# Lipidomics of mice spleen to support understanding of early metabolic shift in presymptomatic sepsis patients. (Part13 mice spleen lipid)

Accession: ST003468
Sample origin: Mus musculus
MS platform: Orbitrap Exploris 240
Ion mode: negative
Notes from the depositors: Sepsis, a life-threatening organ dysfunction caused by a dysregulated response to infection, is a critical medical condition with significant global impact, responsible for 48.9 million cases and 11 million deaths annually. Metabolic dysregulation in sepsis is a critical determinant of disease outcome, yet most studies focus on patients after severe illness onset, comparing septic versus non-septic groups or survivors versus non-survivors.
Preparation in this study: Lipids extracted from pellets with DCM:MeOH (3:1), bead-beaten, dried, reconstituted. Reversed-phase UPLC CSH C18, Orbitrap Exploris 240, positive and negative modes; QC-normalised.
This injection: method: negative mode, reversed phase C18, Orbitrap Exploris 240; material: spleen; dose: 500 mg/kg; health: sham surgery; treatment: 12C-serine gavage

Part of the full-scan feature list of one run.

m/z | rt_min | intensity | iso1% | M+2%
1009.234 | 12.63 | 1.3e5 | - | -
986.620 | 12.64 | 1.2e5 | - | -
900.593 | 12.66 | 1.7e5 | - | -
1141.146 | 12.66 | 1.5e5 | - | -
1160.054 | 12.66 | 1.1e5 | - | -
829.643 | 12.68 | 1.9e5 | - | -
1052.172 | 12.69 | 1.2e5 | 90 | -
1062.065 | 12.70 | 1.1e5 | - | -
778.575 | 12.71 | 2.9e5 | - | -
779.578 | 12.77 | 1.4e5 | - | -
1100.088 | 12.79 | 8.2e5 | 92 | -
1092.058 | 12.79 | 5.5e5 | 81 | 63
1090.060 | 12.79 | 3.8e5 | 93 | -
1085.168 | 12.81 | 1.9e5 | 41 | -
1032.188 | 12.81 | 1.8e5 | - | -
570.846 | 12.81 | 1.2e5 | - | -
1003.170 | 12.83 | 7.8e5 | 65 | 47
1001.171 | 12.83 | 6.5e5 | 95 | -
502.859 | 12.83 | 1.1e5 | - | -
992.515 | 12.84 | 1.4e5 | 59 | -
924.528 | 12.85 | 2.1e5 | 60 | 22
207.837 | 12.87 | 5.7e5 | - | -
862.557 | 12.87 | 3.3e5 | 52 | -
752.340 | 12.87 | 1.2e5 | - | -
434.872 | 12.87 | 1.2e5 | - | -
930.544 | 12.88 | 1.3e5 | - | -
627.532 | 12.99 | 1.1e5 | 41 | -
610.541 | 13.02 | 4.2e5 | 42 | 13
600.513 | 13.02 | 1.8e5 | - | -
882.622 | 13.03 | 1.6e5 | 65 | -
908.638 | 13.04 | 1.9e5 | 54 | -
1092.058 | 13.06 | 7.9e5 | 60 | 57
1090.060 | 13.06 | 5.2e5 | 93 | -
299.866 | 13.06 | 1.5e5 | - | -
1055.092 | 13.06 | 1.3e5 | 76 | 88
218.817 | 13.06 | 1.2e5 | - | -
1024.177 | 13.06 | 1.2e5 | - | -
1001.171 | 13.08 | 8.6e5 | 79 | -
1111.118 | 13.08 | 5.8e5 | 70 | 43
1110.118 | 13.08 | 4.5e5 | - | -
858.622 | 13.08 | 4.2e5 | 48 | 19
1152.020 | 13.08 | 2.4e5 | 82 | 85
1038.197 | 13.08 | 1.3e5 | 72 | 49
1150.021 | 13.08 | 1.2e5 | 111 | -
1037.197 | 13.08 | 1.2e5 | - | -
220.814 | 13.08 | 1.2e5 | - | -
1160.053 | 13.09 | 2.3e5 | 99 | 95
1088.155 | 13.09 | 1.8e5 | - | -
718.539 | 13.10 | 2.8e5 | 47 | -
803.105 | 13.10 | 2.4e5 | - | -
1091.155 | 13.10 | 1.4e5 | - | -
326.187 | 13.10 | 1.3e5 | - | -
1016.197 | 13.10 | 1.2e5 | - | -
728.559 | 13.11 | 2.2e5 | 47 | -
297.869 | 13.11 | 1.3e5 | - | -
1232.200 | 13.12 | 2.2e5 | - | -
752.340 | 13.13 | 9.0e5 | 42 | 102
1118.209 | 13.13 | 4.1e5 | 59 | 27
681.511 | 13.13 | 4.0e5 | - | -
756.336 | 13.13 | 2.9e5 | 47 | -
1178.190 | 13.13 | 2.3e5 | 61 | -
775.346 | 13.13 | 1.3e5 | 53 | -
616.224 | 13.13 | 1.3e5 | 48 | 85
762.369 | 13.14 | 2.9e5 | 47 | 54
1235.143 | 13.14 | 1.6e5 | - | -
749.498 | 13.14 | 1.6e5 | 35 | -
753.473 | 13.14 | 1.4e5 | 58 | -
1151.188 | 13.14 | 1.1e5 | - | -
683.172 | 13.15 | 1.8e5 | - | -
937.111 | 13.15 | 1.6e5 | 88 | 43
1289.172 | 13.15 | 1.6e5 | - | -
820.585 | 13.15 | 1.5e5 | - | -
1291.168 | 13.15 | 1.4e5 | 90 | -
1147.094 | 13.15 | 1.2e5 | 70 | 45
1237.144 | 13.16 | 2.1e5 | - | -
1201.190 | 13.17 | 8.9e5 | 57 | -
776.559 | 13.17 | 5.2e5 | 55 | -
868.644 | 13.17 | 4.3e5 | - | -
1216.103 | 13.18 | 7.3e5 | 53 | 78
1238.142 | 13.18 | 4.4e5 | - | -
1065.135 | 13.18 | 3.7e5 | - | -
1144.150 | 13.18 | 2.9e5 | 109 | -
440.889 | 13.18 | 2.6e5 | - | -
372.901 | 13.18 | 1.8e5 | - | -
1203.129 | 13.20 | 4.2e5 | 60 | -
953.122 | 13.20 | 3.4e5 | 66 | -
288.936 | 13.20 | 2.8e5 | - | -
1030.161 | 13.21 | 8.3e5 | - | -
1240.143 | 13.21 | 7.0e5 | - | -
203.074 | 13.21 | 6.5e5 | - | -
874.513 | 13.21 | 5.4e5 | - | -
1215.105 | 13.21 | 5.1e5 | - | -
1062.139 | 13.21 | 4.6e5 | - | -
201.071 | 13.21 | 4.5e5 | - | -
227.494 | 13.21 | 3.8e5 | - | -
826.640 | 13.21 | 3.7e5 | - | -
1211.260 | 13.21 | 3.4e5 | 77 | 76
1250.173 | 13.21 | 2.9e5 | - | -
1174.233 | 13.22 | 8.7e5 | - | -
752.560 | 13.22 | 5.2e5 | 67 | -
1239.139 | 13.22 | 4.4e5 | - | -
802.512 | 13.22 | 4.0e5 | - | -
884.637 | 13.22 | 3.7e5 | - | -
1231.202 | 13.22 | 3.6e5 | - | -
790.597 | 13.22 | 2.2e5 | - | -
1063.137 | 13.23 | 5.6e5 | 76 | -
880.529 | 13.23 | 5.5e5 | 37 | -
636.557 | 13.23 | 4.1e5 | - | -
1086.218 | 13.23 | 3.9e5 | 96 | -
942.500 | 13.24 | 3.4e5 | - | -
991.203 | 13.25 | 3.2e5 | 44 | -
707.528 | 13.25 | 2.5e5 | - | -
1102.089 | 13.25 | 2.2e5 | - | -
1221.185 | 13.25 | 2.0e5 | - | -
1003.102 | 13.25 | 1.4e5 | - | -
662.573 | 13.26 | 6.1e5 | 34 | -
1381.855 | 13.26 | 4.2e5 | 97 | -
764.559 | 13.26 | 3.1e5 | 40 | -
652.544 | 13.26 | 2.5e5 | - | -
1213.155 | 13.26 | 2.3e5 | - | -
1201.111 | 13.26 | 2.3e5 | - | -
1000.102 | 13.26 | 2.3e5 | - | -
780.353 | 13.26 | 2.0e5 | - | -
653.548 | 13.26 | 1.9e5 | - | -
343.994 | 13.26 | 1.6e5 | - | -
1085.127 | 13.27 | 8.4e5 | 100 | -
1199.119 | 13.27 | 1.6e5 | - | -
421.226 | 13.27 | 1.2e5 | - | -
843.661 | 13.28 | 6.2e5 | 55 | 15
221.843 | 13.28 | 2.8e5 | - | -
256.955 | 13.28 | 2.2e5 | - | -
846.562 | 13.28 | 2.2e5 | 58 | -
299.002 | 13.28 | 2.2e5 | - | -
1355.839 | 13.28 | 2.1e5 | 69 | -
1161.219 | 13.29 | 6.4e5 | 104 | 93
1222.184 | 13.29 | 2.1e5 | - | -
377.273 | 13.29 | 1.7e5 | - | -
1164.052 | 13.29 | 1.3e5 | - | -
1173.084 | 13.29 | 1.2e5 | - | -
271.921 | 13.29 | 1.1e5 | - | -
297.869 | 13.29 | 1.1e5 | - | -
794.570 | 13.31 | 4.7e5 | 50 | -
820.583 | 13.31 | 4.1e5 | 67 | -
949.163 | 13.31 | 2.8e5 | 83 | 69
1239.167 | 13.31 | 2.0e5 | - | -
616.224 | 13.31 | 1.8e5 | - | -
885.636 | 13.31 | 1.5e5 | - | -
1040.211 | 13.31 | 1.4e5 | 98 | -
229.874 | 13.31 | 1.2e5 | - | -
514.893 | 13.31 | 1.2e5 | - | -
910.654 | 13.31 | 1.1e5 | - | -
1030.185 | 13.32 | 9.1e5 | 61 | 35
1005.168 | 13.32 | 6.8e5 | 50 | -
857.675 | 13.32 | 5.8e5 | 56 | 19
817.644 | 13.32 | 5.0e5 | 53 | -
1024.178 | 13.32 | 2.1e5 | - | -
972.190 | 13.32 | 1.8e5 | - | -
911.650 | 13.32 | 1.5e5 | - | -
925.662 | 13.32 | 1.4e5 | - | -
875.684 | 13.32 | 1.1e5 | - | -
920.644 | 13.33 | 5.0e5 | 72 | -
804.591 | 13.33 | 4.6e5 | - | -
1289.171 | 13.33 | 4.5e5 | - | -
219.845 | 13.33 | 4.3e5 | - | -
869.647 | 13.33 | 4.0e5 | 38 | -
1292.169 | 13.33 | 3.9e5 | 81 | 42
502.137 | 13.33 | 3.1e5 | - | -
492.109 | 13.33 | 2.0e5 | - | -
607.328 | 13.33 | 2.0e5 | - | -
988.631 | 13.33 | 1.8e5 | - | -
512.166 | 13.33 | 1.5e5 | 30 | 61
263.889 | 13.33 | 1.5e5 | - | -
838.557 | 13.33 | 1.4e5 | - | -
255.822 | 13.33 | 1.3e5 | - | -
1043.190 | 13.33 | 1.2e5 | - | -
308.908 | 13.33 | 1.1e5 | - | -
493.242 | 13.34 | 3.6e5 | - | -
261.892 | 13.34 | 2.3e5 | - | -
626.253 | 13.34 | 1.1e5 | - | -
221.889 | 13.35 | 1.2e5 | - | -
806.594 | 13.35 | 1.1e5 | - | -
688.588 | 13.36 | 4.3e5 | 56 | -
678.559 | 13.36 | 1.9e5 | - | -
747.384 | 13.36 | 1.5e5 | - | -
749.381 | 13.36 | 1.4e5 | - | -
231.918 | 13.36 | 1.4e5 | - | -
221.025 | 13.37 | 3.0e5 | - | -
210.950 | 13.37 | 2.5e5 | - | -
205.840 | 13.37 | 2.3e5 | - | -
599.529 | 13.37 | 2.0e5 | - | -
1157.180 | 13.37 | 1.8e5 | - | -
1290.172 | 13.38 | 5.1e5 | 101 | -
207.837 | 13.38 | 2.4e5 | - | -
626.548 | 13.38 | 1.9e5 | - | -
1033.159 | 13.38 | 1.7e5 | - | -
796.585 | 13.38 | 1.6e5 | - | -
1159.163 | 13.38 | 1.1e5 | - | -
609.557 | 13.39 | 3.9e5 | - | -
1162.218 | 13.39 | 3.8e5 | 113 | -
1097.160 | 13.39 | 2.8e5 | 95 | -
